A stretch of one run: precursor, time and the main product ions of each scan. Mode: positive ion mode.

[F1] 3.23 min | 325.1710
<peaks>
83.084(24)
122.060(28)
124.074(39)
126.091(30)
136.074(464)
137.077(43)
164.070(999)
165.074(94)
177.088(25)
182.081(112)
199.110(24)
289.161(26)
307.154(41)
323.146(47)
</peaks>

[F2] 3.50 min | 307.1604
<peaks>
107.049(126)
119.048(51)
121.028(39)
144.055(59)
145.064(98)
164.072(63)
191.082(50)
194.071(54)
210.070(44)
219.080(164)
231.077(51)
237.090(133)
247.075(999)
265.085(90)
</peaks>

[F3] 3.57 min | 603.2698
<peaks>
137.058(26)
227.058(221)
228.063(30)
233.078(30)
245.069(420)
246.071(48)
263.080(660)
264.084(65)
281.086(41)
415.164(999)
416.170(240)
417.174(41)
433.175(29)
470.260(26)
</peaks>

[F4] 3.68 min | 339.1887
<peaks>
105.069(32)
136.075(459)
137.077(91)
145.101(40)
159.115(29)
163.031(43)
164.042(45)
164.070(999)
165.047(32)
165.072(125)
182.080(170)
183.079(52)
231.062(28)
323.123(43)
</peaks>

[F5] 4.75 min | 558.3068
<peaks>
107.050(49)
119.087(45)
121.098(65)
123.043(46)
125.098(42)
144.081(48)
181.126(62)
187.122(999)
188.126(178)
209.077(47)
295.151(47)
327.117(44)
329.170(44)
373.189(48)
</peaks>

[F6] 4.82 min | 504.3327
<peaks>
107.083(32)
109.101(33)
121.101(36)
125.096(38)
133.101(39)
165.092(44)
177.051(38)
281.146(33)
325.211(32)
386.272(59)
405.290(40)
501.285(42)
502.314(34)
504.333(999)
</peaks>

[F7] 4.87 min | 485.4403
<peaks>
123.077(46)
137.095(58)
159.116(64)
223.092(54)
281.099(127)
295.117(73)
362.336(114)
379.366(63)
380.346(63)
399.162(66)
399.371(48)
404.361(116)
483.299(49)
485.442(999)
</peaks>

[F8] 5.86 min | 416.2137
<peaks>
91.053(110)
105.072(56)
107.086(76)
117.067(47)
119.085(999)
120.088(153)
123.114(65)
133.064(67)
135.081(127)
147.117(91)
149.094(49)
159.120(47)
173.130(53)
215.181(145)
</peaks>

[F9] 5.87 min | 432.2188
<peaks>
105.069(153)
107.085(67)
119.085(92)
121.096(60)
130.064(999)
131.067(192)
157.098(76)
159.115(90)
161.129(59)
183.116(58)
215.180(101)
241.196(102)
253.195(87)
299.238(71)
</peaks>

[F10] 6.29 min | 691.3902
<peaks>
135.080(44)
173.095(43)
222.112(43)
271.116(56)
300.246(66)
478.194(44)
506.237(63)
619.334(193)
620.339(119)
688.343(54)
688.451(46)
689.387(49)
689.455(84)
691.388(999)
</peaks>

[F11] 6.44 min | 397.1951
<peaks>
105.070(360)
131.083(465)
133.100(580)
140.961(433)
171.116(616)
211.097(351)
237.115(383)
253.197(529)
380.195(365)
395.276(999)
</peaks>

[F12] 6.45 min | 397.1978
<peaks>
84.080(83)
109.063(51)
109.101(148)
133.099(84)
135.116(73)
153.054(46)
157.097(53)
161.131(47)
173.130(74)
209.075(51)
213.164(43)
357.145(59)
395.277(166)
397.200(999)
</peaks>

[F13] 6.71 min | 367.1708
<peaks>
121.061(91)
123.081(71)
163.077(79)
165.092(138)
179.067(112)
181.082(114)
199.179(217)
200.184(69)
221.116(67)
237.110(209)
263.127(77)
347.259(592)
348.259(145)
365.268(999)
</peaks>

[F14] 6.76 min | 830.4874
<peaks>
253.104(28)
311.144(33)
493.314(34)
645.339(42)
830.492(999)
</peaks>

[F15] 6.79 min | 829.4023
<peaks>
123.043(47)
147.083(44)
151.069(42)
181.082(43)
211.095(59)
335.164(41)
728.465(41)
827.506(49)
829.397(999)
</peaks>

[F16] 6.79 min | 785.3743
<peaks>
159.114(44)
163.112(43)
177.112(47)
237.107(45)
255.157(43)
339.155(37)
351.183(45)
353.154(41)
421.121(56)
481.294(36)
782.553(38)
783.495(45)
783.532(44)
785.373(999)
</peaks>

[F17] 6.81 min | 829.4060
<peaks>
211.095(45)
247.215(42)
295.114(40)
337.169(44)
355.171(45)
407.209(43)
411.225(50)
425.220(41)
457.245(38)
827.457(49)
827.516(61)
829.399(999)
</peaks>

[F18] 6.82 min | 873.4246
<peaks>
109.101(39)
133.087(50)
157.084(40)
195.100(44)
385.191(36)
411.215(61)
773.495(39)
873.427(999)
</peaks>

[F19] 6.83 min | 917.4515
<peaks>
411.210(57)
816.505(48)
817.513(47)
917.450(999)
</peaks>

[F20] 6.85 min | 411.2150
<peaks>
95.082(45)
119.083(62)
128.069(75)
129.075(58)
133.100(46)
135.077(51)
137.059(66)
147.112(54)
149.093(46)
149.131(60)
161.131(53)
223.092(104)
237.111(47)
411.215(999)
</peaks>

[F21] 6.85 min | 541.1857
<peaks>
141.054(23)
167.033(315)
168.036(21)
179.032(30)
193.049(584)
194.051(64)
215.086(22)
221.044(999)
222.048(131)
</peaks>

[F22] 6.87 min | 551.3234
<peaks>
133.086(120)
177.114(117)
209.077(113)
247.204(119)
353.262(105)
407.206(122)
522.233(105)
523.275(324)
524.279(135)
525.289(119)
535.280(103)
549.335(231)
549.645(110)
551.322(999)
</peaks>

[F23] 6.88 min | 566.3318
<peaks>
89.058(184)
133.085(470)
147.079(181)
181.048(224)
207.063(237)
235.063(200)
247.207(186)
267.118(223)
295.155(182)
536.641(261)
536.984(190)
563.989(474)
564.332(197)
566.330(999)
</peaks>

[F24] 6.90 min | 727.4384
<peaks>
89.058(21)
123.044(14)
133.084(61)
177.111(16)
247.204(43)
253.107(19)
291.233(22)
407.208(18)
495.256(17)
683.401(37)
684.403(28)
684.899(16)
724.924(16)
727.436(999)
</peaks>

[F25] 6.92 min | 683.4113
<peaks>
89.060(26)
121.064(21)
123.040(27)
133.087(44)
237.106(19)
247.202(35)
495.254(18)
639.383(32)
639.886(21)
680.399(29)
680.907(19)
681.411(24)
681.472(23)
683.409(999)
</peaks>

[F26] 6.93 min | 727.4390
<peaks>
89.058(38)
133.085(61)
137.056(27)
146.091(26)
165.092(27)
166.092(23)
177.113(32)
237.104(25)
247.202(27)
363.174(24)
683.422(33)
683.918(37)
724.419(32)
727.436(999)
</peaks>

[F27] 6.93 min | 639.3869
<peaks>
89.058(32)
93.066(15)
102.065(23)
120.080(17)
121.063(20)
161.134(20)
177.117(20)
209.079(24)
247.206(21)
291.230(21)
363.210(19)
636.377(30)
637.398(49)
639.384(999)
</peaks>

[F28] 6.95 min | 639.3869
<peaks>
89.057(18)
121.063(36)
133.088(37)
144.077(39)
166.090(24)
177.111(31)
247.204(35)
451.230(27)
595.351(30)
636.366(25)
636.434(19)
636.874(24)
637.413(33)
639.385(999)
</peaks>

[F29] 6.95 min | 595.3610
<peaks>
123.039(34)
133.086(53)
135.079(23)
177.093(34)
195.105(26)
197.077(30)
221.080(41)
249.077(27)
291.236(23)
363.180(30)
495.274(23)
566.331(25)
593.379(42)
595.369(999)
</peaks>

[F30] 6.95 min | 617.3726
<peaks>
133.084(68)
269.939(74)
311.149(60)
331.950(101)
352.939(51)
393.970(153)
413.975(121)
415.972(100)
455.984(126)
475.993(147)
477.989(240)
540.007(765)
558.014(218)
617.370(999)
</peaks>

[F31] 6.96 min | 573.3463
<peaks>
121.063(52)
123.043(52)
133.082(51)
177.113(55)
227.096(48)
237.108(63)
291.228(67)
311.145(55)
451.220(56)
455.312(69)
570.380(92)
571.297(49)
571.391(174)
573.342(999)
</peaks>

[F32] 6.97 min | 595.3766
<peaks>
133.084(16)
155.064(14)
164.076(16)
177.109(16)
195.064(15)
195.097(23)
235.128(16)
237.111(17)
247.205(19)
251.126(19)
495.261(19)
523.271(13)
593.328(24)
595.382(999)
</peaks>

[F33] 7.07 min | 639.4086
<peaks>
375.205(6)
637.446(7)
639.409(999)
</peaks>

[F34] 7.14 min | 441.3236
<peaks>
95.084(442)
109.101(476)
119.086(999)
121.063(540)
121.097(543)
123.041(506)
135.115(533)
137.100(398)
149.131(624)
165.090(408)
181.084(361)
189.163(489)
237.110(722)
439.231(557)
</peaks>

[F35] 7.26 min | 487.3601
<peaks>
97.102(27)
109.097(24)
121.064(36)
135.114(46)
137.055(31)
149.133(25)
179.108(24)
185.129(39)
279.155(30)
313.169(24)
471.309(67)
484.349(33)
485.342(78)
487.360(999)
</peaks>

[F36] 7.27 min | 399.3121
<peaks>
95.084(59)
105.069(67)
119.084(48)
121.065(60)
123.041(44)
161.127(47)
163.072(44)
209.076(76)
217.195(45)
237.108(50)
253.194(83)
255.208(115)
343.225(61)
399.309(999)
</peaks>

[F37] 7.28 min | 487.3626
<peaks>
107.083(20)
193.084(21)
355.168(23)
471.307(60)
484.351(36)
485.301(34)
485.355(25)
487.360(999)
</peaks>

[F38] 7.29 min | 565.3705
<peaks>
133.055(29)
179.106(27)
193.079(26)
211.095(27)
271.116(35)
337.139(26)
361.271(24)
549.372(24)
563.353(32)
565.371(999)
</peaks>

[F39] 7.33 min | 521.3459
<peaks>
81.069(30)
93.070(31)
123.081(22)
145.099(25)
161.130(25)
171.064(50)
193.083(21)
255.116(22)
277.142(25)
519.270(43)
519.338(23)
521.343(999)
</peaks>

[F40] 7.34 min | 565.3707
<peaks>
123.037(36)
155.106(26)
159.116(51)
161.135(27)
193.080(33)
237.110(53)
279.120(40)
563.327(36)
563.377(36)
565.372(999)
</peaks>

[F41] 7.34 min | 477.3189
<peaks>
95.084(61)
121.063(43)
121.100(41)
123.041(85)
145.101(44)
153.055(42)
191.178(67)
237.114(43)
337.166(68)
421.222(50)
427.315(46)
475.294(58)
475.341(100)
477.318(999)
</peaks>

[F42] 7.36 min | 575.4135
<peaks>
109.063(24)
121.098(24)
165.092(28)
181.080(23)
195.099(28)
197.116(24)
295.145(23)
573.394(23)
575.414(999)
</peaks>

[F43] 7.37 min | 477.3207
<peaks>
95.084(42)
121.099(59)
123.041(51)
130.050(61)
145.101(54)
147.116(44)
149.094(62)
175.144(49)
191.177(90)
219.174(38)
295.149(46)
337.168(38)
475.310(38)
477.318(999)
</peaks>

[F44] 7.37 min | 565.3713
<peaks>
137.058(38)
155.066(36)
213.102(34)
263.125(34)
267.121(32)
271.069(76)
319.154(40)
320.115(30)
563.323(35)
563.361(50)
565.373(999)
</peaks>

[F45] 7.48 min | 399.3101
<peaks>
93.066(52)
107.085(52)
121.098(61)
133.100(59)
147.116(154)
159.117(128)
161.131(696)
162.136(75)
173.128(46)
255.210(372)
256.212(50)
273.219(573)
274.223(101)
399.307(999)
</peaks>

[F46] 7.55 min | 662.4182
<peaks>
222.109(70)
263.136(65)
269.140(38)
335.194(40)
377.200(38)
462.259(119)
476.273(143)
477.291(41)
534.315(49)
548.333(64)
589.357(375)
590.363(181)
591.368(39)
662.418(999)
</peaks>

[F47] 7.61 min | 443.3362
<peaks>
107.081(94)
121.061(88)
121.098(94)
135.116(95)
157.100(66)
165.051(74)
173.132(71)
193.081(68)
197.076(71)
203.177(99)
223.089(65)
237.111(132)
295.153(77)
443.336(999)
</peaks>

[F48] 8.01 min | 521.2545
<peaks>
123.043(10)
179.066(8)
237.107(11)
295.155(14)
448.232(8)
449.269(28)
462.240(42)
463.254(14)
493.261(56)
494.262(10)
519.262(317)
519.356(12)
519.400(15)
521.256(999)
</peaks>

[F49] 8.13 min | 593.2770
<peaks>
123.042(61)
161.133(55)
191.068(65)
193.080(64)
237.108(66)
267.125(71)
281.136(57)
335.177(60)
533.254(139)
534.255(109)
591.263(63)
591.365(66)
591.439(61)
593.276(999)
</peaks>

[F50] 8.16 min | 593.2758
<peaks>
135.116(14)
181.083(16)
237.114(15)
265.099(15)
447.220(26)
463.240(15)
506.283(14)
533.256(149)
534.257(65)
535.256(18)
590.283(13)
591.282(14)
591.417(29)
593.277(999)
</peaks>

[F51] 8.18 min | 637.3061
<peaks>
147.115(91)
239.046(37)
337.022(243)
393.086(416)
394.095(76)
469.115(78)
525.181(407)
526.180(107)
581.244(999)
582.245(311)
583.245(68)
635.427(45)
635.462(58)
637.305(273)
</peaks>

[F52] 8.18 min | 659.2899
<peaks>
123.042(56)
163.107(47)
181.086(63)
183.067(72)
195.100(96)
209.078(67)
237.106(96)
255.116(66)
291.195(77)
323.151(69)
329.068(53)
657.349(48)
657.448(55)
659.286(999)
</peaks>

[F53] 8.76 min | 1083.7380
<peaks>
153.052(13)
237.119(22)
427.226(14)
1083.742(999)
</peaks>

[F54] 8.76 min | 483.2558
<peaks>
123.041(274)
127.038(94)
155.033(85)
181.083(166)
193.081(85)
209.076(121)
235.131(93)
237.111(297)
251.122(87)
255.112(85)
277.142(85)
295.150(184)
481.234(128)
481.369(999)
</peaks>

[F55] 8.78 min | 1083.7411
<peaks>
123.042(8)
283.121(9)
427.229(8)
481.219(9)
1025.690(14)
1026.693(15)
1083.741(999)
</peaks>

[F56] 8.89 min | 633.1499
<peaks>
123.041(54)
137.055(37)
225.045(31)
237.112(34)
255.114(31)
269.138(39)
295.151(53)
307.153(37)
329.154(40)
357.065(84)
385.181(32)
631.319(33)
631.456(75)
633.148(999)
</peaks>

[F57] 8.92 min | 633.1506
<peaks>
125.022(64)
137.059(69)
175.147(69)
195.099(100)
223.064(57)
223.093(77)
253.105(97)
295.150(83)
309.168(58)
329.153(69)
341.151(57)
631.334(66)
631.450(159)
633.148(999)
</peaks>

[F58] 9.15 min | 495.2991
<peaks>
123.040(138)
179.065(89)
181.083(99)
195.098(82)
209.080(96)
235.128(88)
237.107(125)
249.109(101)
251.125(91)
253.139(120)
295.152(86)
309.169(86)
311.144(72)
495.300(999)
</peaks>

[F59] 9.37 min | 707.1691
<peaks>
123.040(47)
137.057(34)
181.081(30)
195.098(51)
209.078(32)
223.063(36)
237.110(60)
255.121(35)
357.066(45)
361.023(34)
704.492(31)
704.547(31)
705.513(66)
707.167(999)
</peaks>

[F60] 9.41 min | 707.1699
<peaks>
123.039(42)
195.100(34)
197.076(39)
209.080(42)
237.111(42)
295.151(52)
323.145(86)
329.163(48)
357.061(37)
704.479(34)
704.525(36)
705.368(42)
705.510(41)
707.169(999)
</peaks>

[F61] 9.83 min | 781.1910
<peaks>
123.039(34)
181.084(30)
197.077(56)
209.077(39)
223.061(32)
237.113(34)
255.119(28)
271.115(29)
309.167(38)
327.142(31)
355.069(33)
357.069(77)
779.583(45)
781.187(999)
</peaks>

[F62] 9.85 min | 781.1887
<peaks>
123.041(40)
181.084(67)
193.083(40)
209.080(33)
225.042(35)
237.110(41)
271.113(47)
329.157(37)
355.071(62)
356.070(45)
357.069(64)
373.094(30)
779.544(33)
781.188(999)
</peaks>

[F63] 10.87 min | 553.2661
<peaks>
123.041(160)
137.057(114)
179.067(135)
181.083(178)
193.082(147)
195.099(115)
209.076(124)
235.130(138)
237.109(159)
295.151(161)
550.627(999)
551.287(111)
551.350(122)
551.632(640)
</peaks>

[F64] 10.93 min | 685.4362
<peaks>
123.041(43)
137.057(21)
179.067(15)
195.098(15)
197.078(20)
209.080(26)
237.107(21)
267.124(21)
293.137(14)
295.155(23)
311.145(16)
323.147(20)
369.193(22)
685.436(999)
</peaks>

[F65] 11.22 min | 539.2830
<peaks>
123.041(82)
137.057(60)
181.082(90)
195.099(62)
235.130(76)
237.108(144)
281.297(128)
282.280(999)
283.284(188)
295.152(106)
299.305(202)
300.308(54)
537.310(54)
539.279(66)
</peaks>

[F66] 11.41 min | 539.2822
<peaks>
123.040(404)
181.084(282)
193.083(138)
195.099(149)
209.076(126)
237.110(282)
281.294(185)
282.280(999)
283.280(161)
293.136(158)
295.153(242)
299.306(146)
537.309(172)
539.288(170)
</peaks>

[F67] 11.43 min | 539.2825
<peaks>
123.041(223)
181.082(224)
209.077(153)
235.130(217)
237.108(367)
251.125(215)
281.296(202)
282.279(999)
283.281(124)
293.134(154)
295.152(306)
299.305(182)
537.255(172)
539.281(158)
</peaks>

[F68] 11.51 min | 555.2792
<peaks>
123.041(999)
137.056(325)
177.087(265)
181.084(559)
193.084(373)
195.100(519)
197.078(431)
209.080(327)
223.093(297)
237.109(730)
251.125(414)
293.138(308)
295.151(650)
553.267(273)
</peaks>

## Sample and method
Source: Ceratotherium simum simum
Acquired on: maXis
Preparation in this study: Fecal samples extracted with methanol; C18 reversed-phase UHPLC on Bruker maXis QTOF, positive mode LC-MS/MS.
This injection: method: C18 UHPLC, Bruker maXis QTOF, positive mode; material: feces; extract: methanol
Title: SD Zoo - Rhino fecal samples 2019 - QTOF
